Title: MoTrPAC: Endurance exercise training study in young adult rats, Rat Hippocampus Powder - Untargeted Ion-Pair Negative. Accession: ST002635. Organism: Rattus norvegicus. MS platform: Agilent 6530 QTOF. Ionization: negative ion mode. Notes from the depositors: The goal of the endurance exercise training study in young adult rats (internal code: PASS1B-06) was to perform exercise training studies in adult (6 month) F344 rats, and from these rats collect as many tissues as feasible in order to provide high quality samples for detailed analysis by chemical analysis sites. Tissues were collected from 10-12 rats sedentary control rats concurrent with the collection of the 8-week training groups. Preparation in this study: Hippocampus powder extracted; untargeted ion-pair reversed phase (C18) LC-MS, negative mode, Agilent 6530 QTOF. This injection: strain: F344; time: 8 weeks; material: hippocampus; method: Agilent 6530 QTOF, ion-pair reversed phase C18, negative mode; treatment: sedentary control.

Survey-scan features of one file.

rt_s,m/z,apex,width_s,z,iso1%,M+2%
518,1169.122,6.7e3,7,1,50,-
537,146.966,8.9e3,23,-,-,-
537,61.989,6.4e3,7,-,-,-
539,506.156,7.7e3,5,1,21,-
540,655.109,1.8e4,11,1,29,14
540,958.207,1.5e4,10,1,46,24
540,980.189,8.8e3,11,1,39,19
540,649.095,6.1e3,11,1,35,25
541,633.127,8.7e4,10,-,-,-
542,635.126,1.2e4,10,1,28,11
543,611.146,1.0e6,8,1,29,14
545,634.129,2.5e4,10,-,-,-
546,554.123,7.5e3,6,1,31,16
549,485.102,1.0e4,6,1,19,14
550,1038.022,6.1e3,7,1,21,-
552,146.966,9.3e3,14,-,-,-
553,536.069,9.1e3,8,1,26,-
556,846.157,8.1e3,5,1,37,13
557,613.140,1.5e5,5,1,26,6
557,698.117,1.6e4,5,1,20,-
557,635.122,9.1e3,5,1,29,11
559,604.070,1.3e5,5,1,22,-
559,626.052,1.5e4,4,1,19,-
559,599.194,8.6e3,5,1,25,-
559,689.048,6.3e3,5,1,36,25
560,565.048,2.7e5,8,1,18,5
560,587.030,2.7e4,9,1,20,4
560,1192.106,1.4e4,5,1,47,-
560,1153.084,1.3e4,6,1,38,12
560,1179.194,6.1e3,6,1,47,-
561,1131.102,2.5e4,5,1,37,13
561,1170.124,2.4e4,5,1,36,-
562,1172.130,5.3e4,5,1,39,14
562,1194.110,1.9e4,7,1,40,16
563,784.061,8.8e3,9,1,26,12
563,801.101,8.4e3,6,1,23,-
563,706.001,7.1e3,4,1,35,-
564,606.076,6.1e5,7,1,21,5
564,628.056,2.5e4,10,1,26,7
564,762.078,1.5e4,7,1,29,14
565,803.105,3.9e4,8,1,30,8
565,643.117,8.2e3,7,1,24,-
565,535.037,7.3e3,7,1,15,-
567,825.087,2.0e4,9,1,26,12
571,371.071,9.3e4,10,1,16,3
571,562.084,1.1e4,13,1,23,7
571,584.068,7.3e3,8,1,24,11
572,568.101,5.4e4,7,1,21,5
572,787.113,2.0e4,6,1,33,9
572,590.083,2.0e4,6,1,23,6
572,765.130,1.5e4,6,1,30,13
572,393.053,1.3e4,8,1,13,4
572,785.105,1.2e4,6,1,32,-
572,807.087,6.3e3,7,1,25,-
572,781.097,6.0e3,6,1,31,-
572,984.141,5.9e3,5,1,41,10
573,174.041,3.4e4,12,1,10,3
573,588.075,3.1e4,8,1,21,-
573,686.123,1.1e4,8,1,27,11
573,809.094,9.5e3,6,1,40,13
573,1006.124,9.3e3,5,1,36,14
577,755.094,1.2e4,5,1,24,9
577,777.077,7.6e3,6,1,32,-
578,1117.135,4.0e4,6,1,38,13
578,1139.117,3.2e4,5,1,39,13
578,1161.099,1.6e4,5,1,34,16
578,643.042,1.2e4,8,1,24,-
579,558.065,3.6e5,7,1,19,4
579,580.046,2.3e4,7,1,18,6
579,834.089,8.1e3,6,1,36,11
579,382.101,7.8e3,7,1,29,-
579,856.070,6.1e3,5,1,26,-
580,665.068,3.2e4,7,1,23,13
580,525.020,7.6e3,6,1,17,-
580,687.051,6.8e3,8,1,34,14
581,1001.088,3.2e4,6,1,34,11
581,1023.070,1.9e4,6,1,29,12
581,1045.052,6.8e3,7,1,37,17
582,885.041,1.3e4,6,1,30,9
582,907.022,8.4e3,5,1,29,9
583,442.017,3.0e4,8,1,14,5
585,61.989,6.7e3,13,-,-,-
588,742.068,6.9e4,7,1,27,7
588,840.036,2.5e4,5,1,25,14
588,620.021,8.7e3,7,1,17,-
588,862.018,6.4e3,6,1,38,20
589,96.961,6.2e3,8,-,-,-
590,784.067,1.4e4,4,1,26,10
590,762.085,1.1e4,5,1,27,-
591,664.118,3.1e5,7,1,24,6
591,686.100,1.8e4,6,1,26,9
591,696.143,7.9e3,12,1,34,9
591,1124.062,6.3e3,4,1,42,27
592,1004.113,2.8e4,6,1,35,11
592,1026.096,1.3e4,4,1,35,13
592,1082.064,8.3e3,5,1,43,16
593,1091.146,1.7e4,6,1,41,16
594,766.018,1.6e5,6,1,20,7
594,338.989,5.8e4,7,1,7,4
594,678.985,5.5e4,6,1,15,5
594,1127.996,2.7e4,6,1,28,10
594,1040.962,2.0e4,6,1,19,13
594,700.967,1.7e4,7,1,18,-
594,1106.014,1.7e4,6,1,33,11
594,1149.978,7.8e3,8,1,34,16
596,426.022,1.2e5,8,1,15,3
596,853.052,6.3e4,7,1,27,8
596,788.000,2.7e4,8,1,19,7
596,572.080,2.2e4,7,1,29,7
596,1193.047,1.8e4,7,1,42,12
596,708.995,9.2e3,6,1,18,-
596,448.004,8.2e3,10,1,15,-
596,809.982,6.4e3,8,1,23,-
597,796.029,1.6e4,6,1,27,10
597,875.033,1.4e4,9,1,30,-
597,511.000,7.9e3,13,1,17,-
598,660.974,9.1e3,5,-,-,-
599,748.008,1.6e4,6,1,23,8
602,191.020,8.5e3,7,-,-,-
604,662.156,8.4e3,7,1,34,19
608,1062.554,5.8e3,12,1,43,18
616,1106.581,6.1e3,13,1,66,25
617,422.088,9.7e3,7,1,28,-
619,1150.606,6.6e3,9,1,69,29
620,146.966,1.1e4,17,-,-,-
623,410.043,5.9e3,6,1,14,-
623,695.101,5.9e3,8,1,26,-
624,999.192,1.8e4,6,1,47,18
624,673.119,1.7e4,7,1,28,12
624,615.140,1.0e4,5,1,28,-
624,388.061,7.4e3,6,-,-,-
624,1021.174,6.4e3,7,1,38,18
625,629.156,3.4e5,6,1,26,7
625,607.174,2.9e5,6,1,27,7
625,303.084,2.8e5,6,1,14,3
625,955.228,1.0e5,5,1,36,12
625,651.138,7.1e4,6,1,24,8
625,977.210,5.9e4,5,1,40,15
625,285.073,5.1e4,6,1,12,3
625,325.065,1.9e4,7,1,20,-
625,645.123,9.9e3,6,-,-,-
625,971.195,8.9e3,6,1,44,15
625,347.048,6.5e3,7,-,-,-
625,993.179,5.9e3,6,1,43,-
629,788.139,1.5e4,5,1,35,-
629,766.157,7.0e3,4,1,26,-
630,687.107,2.4e4,6,1,27,8
631,462.067,2.7e4,7,1,21,-
631,925.139,6.5e3,5,1,33,13
632,484.049,1.8e4,7,1,17,7
632,445.059,6.4e3,7,1,33,-
633,691.276,5.9e4,6,1,45,12
633,408.130,2.6e4,7,1,22,-
633,345.135,1.2e4,7,1,29,-
633,713.258,8.2e3,6,1,48,18
633,852.172,6.2e3,6,1,50,13
634,427.137,7.5e3,7,1,23,-
634,430.112,7.4e3,8,1,25,-
638,146.966,1.3e4,13,-,-,-
638,601.009,7.4e3,7,1,29,-
639,579.027,3.1e4,7,1,19,6
639,708.124,8.4e3,7,1,28,13
640,686.142,3.2e4,7,1,31,13
643,806.131,1.3e4,7,1,32,10
644,784.150,4.3e4,7,1,35,10
644,991.209,1.2e4,6,1,43,22
649,663.114,2.0e4,5,1,30,9
649,320.063,1.5e4,7,1,14,4
649,685.095,8.2e3,7,1,30,14
651,849.040,1.3e4,7,1,29,12
651,871.022,7.6e3,7,1,24,9
652,505.989,3.0e4,8,1,14,4
654,527.970,8.2e3,9,1,12,-
673,130.944,7.6e3,36,-,-,-
675,1124.086,7.0e3,8,1,42,23
677,1071.175,5.2e4,7,1,40,24
677,1093.156,2.4e4,7,1,46,23
677,1115.138,1.2e4,7,1,42,27
677,1137.121,7.1e3,7,1,49,20
679,326.193,3.0e4,30,-,-,-
679,124.984,2.2e4,29,-,-,-
682,766.105,2.5e5,7,1,26,10
682,788.087,6.8e4,7,1,30,12
682,810.069,2.1e4,7,1,25,10
682,873.064,1.8e4,7,1,29,13
683,895.046,2.0e4,7,1,31,12
683,1065.000,8.2e3,8,1,43,20
683,1149.977,6.5e3,6,1,35,18
689,808.118,2.8e4,7,1,28,14
689,830.100,1.0e4,8,1,27,14
714,399.323,8.7e3,10,1,32,-
715,402.298,9.7e3,11,1,30,-
736,980.016,1.2e5,6,1,23,5
736,955.972,1.1e4,4,-,-,-
737,982.991,7.6e4,7,1,21,4
808,473.218,2.6e4,7,1,26,6
808,558.328,6.9e3,7,1,36,-
815,447.134,1.1e4,6,1,23,-
818,448.174,8.0e3,7,-,-,-
825,537.343,6.6e3,8,1,30,-
